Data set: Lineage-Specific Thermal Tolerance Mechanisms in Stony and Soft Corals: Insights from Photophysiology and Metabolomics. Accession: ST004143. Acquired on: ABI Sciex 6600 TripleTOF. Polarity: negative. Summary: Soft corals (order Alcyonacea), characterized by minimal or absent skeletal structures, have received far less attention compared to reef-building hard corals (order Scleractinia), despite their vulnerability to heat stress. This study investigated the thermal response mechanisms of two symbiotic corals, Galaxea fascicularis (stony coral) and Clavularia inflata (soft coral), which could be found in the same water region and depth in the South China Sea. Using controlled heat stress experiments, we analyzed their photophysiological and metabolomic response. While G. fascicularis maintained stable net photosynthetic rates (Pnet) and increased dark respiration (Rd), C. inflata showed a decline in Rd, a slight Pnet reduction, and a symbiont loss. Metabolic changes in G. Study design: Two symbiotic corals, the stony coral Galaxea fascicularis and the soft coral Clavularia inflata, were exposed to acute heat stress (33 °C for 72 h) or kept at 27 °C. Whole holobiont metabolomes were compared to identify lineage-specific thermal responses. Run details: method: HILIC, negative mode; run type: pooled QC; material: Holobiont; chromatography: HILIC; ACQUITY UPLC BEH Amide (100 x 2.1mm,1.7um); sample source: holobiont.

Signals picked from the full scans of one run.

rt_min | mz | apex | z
2.62 | 701.114 | 1.9e4 | 1
2.62 | 531.166 | 1.9e4 | -
2.62 | 642.111 | 1.8e4 | -
2.62 | 659.146 | 1.3e4 | 1
2.62 | 917.503 | 1.2e4 | -
2.62 | 782.211 | 1.2e4 | -
2.62 | 532.169 | 1.1e4 | -
2.62 | 704.118 | 8.2e3 | -
2.62 | 848.238 | 7.8e3 | -
2.62 | 377.997 | 7.2e3 | -
2.62 | 1092.461 | 5.5e3 | -
2.62 | 731.164 | 5.4e3 | -
2.62 | 533.165 | 4.0e3 | -
2.62 | 229.064 | 3.1e3 | -
2.62 | 915.485 | 2.7e3 | -
2.62 | 379.994 | 2.3e3 | -
2.62 | 883.543 | 2.1e3 | -
2.63 | 483.270 | 3.2e4 | -
2.63 | 315.071 | 3.0e3 | -
2.64 | 481.256 | 2.8e4 | -
2.64 | 895.513 | 1.2e4 | 1
2.64 | 609.179 | 1.0e4 | 1
2.64 | 368.015 | 7.9e3 | -
2.64 | 242.067 | 7.9e3 | -
2.64 | 370.012 | 7.6e3 | -
2.64 | 272.067 | 5.8e3 | -
2.64 | 893.497 | 4.0e3 | -
2.65 | 675.138 | 4.3e3 | -
2.65 | 627.283 | 4.3e3 | -
2.65 | 401.103 | 3.3e3 | -
2.66 | 1023.507 | 1.3e4 | 1
2.66 | 648.458 | 9.6e3 | -
2.66 | 377.266 | 7.2e3 | -
2.66 | 981.499 | 6.2e3 | 1
2.66 | 433.182 | 3.2e3 | -
2.66 | 469.158 | 2.8e3 | -
2.66 | 540.365 | 2.1e3 | -
2.67 | 323.089 | 8.2e3 | 1
2.67 | 337.122 | 7.1e3 | -
2.67 | 623.176 | 4.0e3 | -
2.67 | 413.171 | 3.9e3 | -
2.67 | 210.023 | 3.4e3 | -
2.67 | 873.517 | 3.2e3 | -
2.67 | 269.112 | 3.1e3 | -
2.67 | 141.001 | 2.4e3 | -
2.67 | 450.150 | 2.2e3 | -
2.67 | 138.986 | 2.1e3 | -
2.68 | 405.096 | 1.2e4 | 1
2.68 | 212.056 | 8.2e3 | -
2.68 | 871.513 | 7.4e3 | -
2.68 | 558.331 | 7.2e3 | -
2.68 | 658.383 | 4.5e3 | -
2.68 | 501.016 | 4.0e3 | -
2.68 | 359.060 | 3.5e3 | -
2.68 | 341.064 | 3.5e3 | -
2.68 | 621.172 | 3.4e3 | -
2.68 | 525.226 | 3.1e3 | -
2.68 | 356.124 | 2.2e3 | -
2.69 | 999.506 | 3.4e4 | 1
2.69 | 241.083 | 2.0e4 | -
2.69 | 620.425 | 1.8e4 | 1
2.69 | 197.093 | 9.8e3 | -
2.69 | 997.498 | 9.0e3 | 1
2.69 | 223.072 | 7.0e3 | -
2.69 | 499.019 | 4.4e3 | -
2.69 | 325.101 | 3.5e3 | -
2.69 | 213.088 | 3.5e3 | -
2.69 | 219.072 | 3.3e3 | -
2.69 | 279.091 | 2.3e3 | -
2.69 | 173.009 | 2.2e3 | -
2.71 | 650.473 | 4.4e3 | -
2.71 | 182.933 | 4.2e3 | -
2.71 | 681.184 | 3.2e3 | 1
2.71 | 177.039 | 2.3e3 | -
2.72 | 132.886 | 4.4e4 | 1
2.72 | 135.031 | 3.6e4 | 1
2.72 | 1009.527 | 2.5e4 | 1
2.72 | 146.866 | 1.5e4 | -
2.72 | 144.869 | 1.5e4 | -
2.72 | 155.911 | 1.4e4 | 1
2.72 | 198.954 | 1.4e4 | -
2.72 | 258.921 | 1.4e4 | 1
2.72 | 830.586 | 1.3e4 | 1
2.72 | 131.890 | 1.2e4 | -
2.72 | 614.341 | 7.8e3 | -
2.72 | 790.192 | 7.6e3 | 1
2.72 | 577.240 | 7.5e3 | 1
2.72 | 1007.513 | 6.7e3 | 1
2.72 | 789.191 | 6.5e3 | -
2.72 | 339.180 | 6.0e3 | -
2.72 | 148.863 | 5.9e3 | -
2.72 | 312.908 | 5.8e3 | 1
2.72 | 977.520 | 4.8e3 | 1
2.72 | 581.296 | 4.7e3 | -
2.72 | 240.028 | 4.4e3 | -
2.72 | 330.919 | 4.2e3 | -
2.72 | 257.926 | 4.2e3 | -
2.72 | 197.958 | 4.0e3 | -
2.72 | 302.928 | 3.6e3 | -
2.72 | 297.997 | 3.6e3 | -
2.72 | 700.467 | 3.6e3 | -
2.72 | 419.169 | 3.4e3 | -
2.72 | 828.573 | 3.4e3 | -
2.72 | 254.007 | 3.4e3 | -
2.72 | 595.248 | 3.3e3 | -
2.72 | 159.905 | 3.1e3 | -
2.72 | 276.931 | 3.0e3 | -
2.72 | 975.503 | 2.8e3 | 1
2.72 | 554.101 | 2.8e3 | -
2.72 | 217.028 | 2.8e3 | -
2.72 | 380.905 | 2.7e3 | -
2.72 | 218.009 | 2.6e3 | -
2.72 | 1041.513 | 2.4e3 | -
2.72 | 372.175 | 2.4e3 | -
2.72 | 299.991 | 2.3e3 | -
2.72 | 662.145 | 2.3e3 | -
2.72 | 319.002 | 2.2e3 | -
2.72 | 252.942 | 2.1e3 | -
2.73 | 772.202 | 2.7e4 | 1
2.73 | 983.511 | 1.5e4 | 1
2.73 | 387.086 | 9.7e3 | 1
2.73 | 467.250 | 7.5e3 | 1
2.73 | 309.134 | 6.4e3 | -
2.73 | 246.137 | 4.5e3 | -
2.73 | 186.040 | 3.8e3 | -
2.73 | 484.156 | 3.3e3 | -
2.73 | 403.055 | 3.0e3 | -
2.73 | 503.224 | 2.9e3 | -
2.73 | 97.029 | 2.5e3 | -
2.73 | 371.035 | 2.5e3 | -
2.73 | 973.497 | 2.4e3 | -
2.73 | 419.113 | 2.3e3 | -
2.73 | 406.042 | 2.3e3 | -
2.74 | 649.205 | 3.7e4 | 1
2.74 | 613.233 | 1.5e4 | 1
2.74 | 802.556 | 1.4e4 | 1
2.74 | 786.181 | 1.3e4 | 1
2.74 | 653.202 | 1.2e4 | 1
2.74 | 553.517 | 3.3e3 | -
2.74 | 665.182 | 2.8e3 | -
2.74 | 622.441 | 2.5e3 | -
2.74 | 796.246 | 2.3e3 | -
2.74 | 463.986 | 2.3e3 | -
2.74 | 750.204 | 2.1e3 | -
2.75 | 607.371 | 9.3e3 | -
2.75 | 366.129 | 7.1e3 | -
2.75 | 882.598 | 5.0e3 | 1
2.75 | 575.250 | 3.4e3 | -
2.75 | 468.065 | 3.1e3 | -
2.75 | 377.257 | 2.9e3 | -
2.76 | 333.168 | 3.8e4 | 1
2.76 | 208.120 | 1.5e4 | -
2.76 | 553.265 | 1.1e4 | 1
2.76 | 454.079 | 7.2e3 | -
2.76 | 452.082 | 6.5e3 | -
2.76 | 303.138 | 4.4e3 | 1
2.76 | 498.172 | 3.4e3 | -
2.76 | 676.164 | 3.2e3 | -
2.76 | 539.108 | 2.7e3 | -
2.76 | 605.353 | 2.6e3 | -
2.78 | 530.143 | 6.9e3 | 1
2.78 | 589.359 | 6.3e3 | 1
2.78 | 323.083 | 6.1e3 | 1
2.78 | 307.092 | 6.1e3 | -
2.78 | 433.182 | 5.2e3 | -
2.78 | 198.034 | 5.0e3 | -
2.78 | 469.159 | 4.6e3 | -
2.78 | 804.565 | 4.1e3 | 1
2.78 | 275.067 | 2.9e3 | -
2.78 | 537.162 | 2.8e3 | -
2.78 | 270.109 | 2.5e3 | -
2.78 | 447.198 | 2.2e3 | -
2.78 | 670.189 | 2.1e3 | 1
2.78 | 767.398 | 2.1e3 | -
2.79 | 393.112 | 9.6e3 | 1
2.79 | 305.080 | 7.4e3 | -
2.79 | 433.135 | 6.0e3 | -
2.79 | 400.172 | 4.1e3 | -
2.79 | 389.147 | 3.3e3 | -
2.79 | 373.102 | 3.2e3 | -
2.79 | 692.132 | 2.9e3 | -
2.79 | 471.243 | 2.6e3 | -
2.79 | 694.132 | 2.3e3 | -
2.79 | 961.522 | 2.2e3 | -
2.79 | 361.070 | 2.2e3 | -
2.80 | 527.252 | 3.9e4 | 1
2.80 | 398.196 | 2.2e4 | 1
2.80 | 236.092 | 7.8e3 | -
2.80 | 579.339 | 5.3e3 | -
2.80 | 506.134 | 3.9e3 | -
2.80 | 381.089 | 3.6e3 | -
2.80 | 367.060 | 3.5e3 | -
2.80 | 677.149 | 3.0e3 | -
2.80 | 716.177 | 2.9e3 | 1
2.80 | 621.177 | 2.9e3 | -
2.80 | 364.212 | 2.7e3 | -
2.80 | 152.936 | 2.1e3 | -
2.81 | 658.170 | 4.1e4 | 1
2.81 | 702.457 | 1.1e4 | 1
2.81 | 628.419 | 8.5e3 | 1
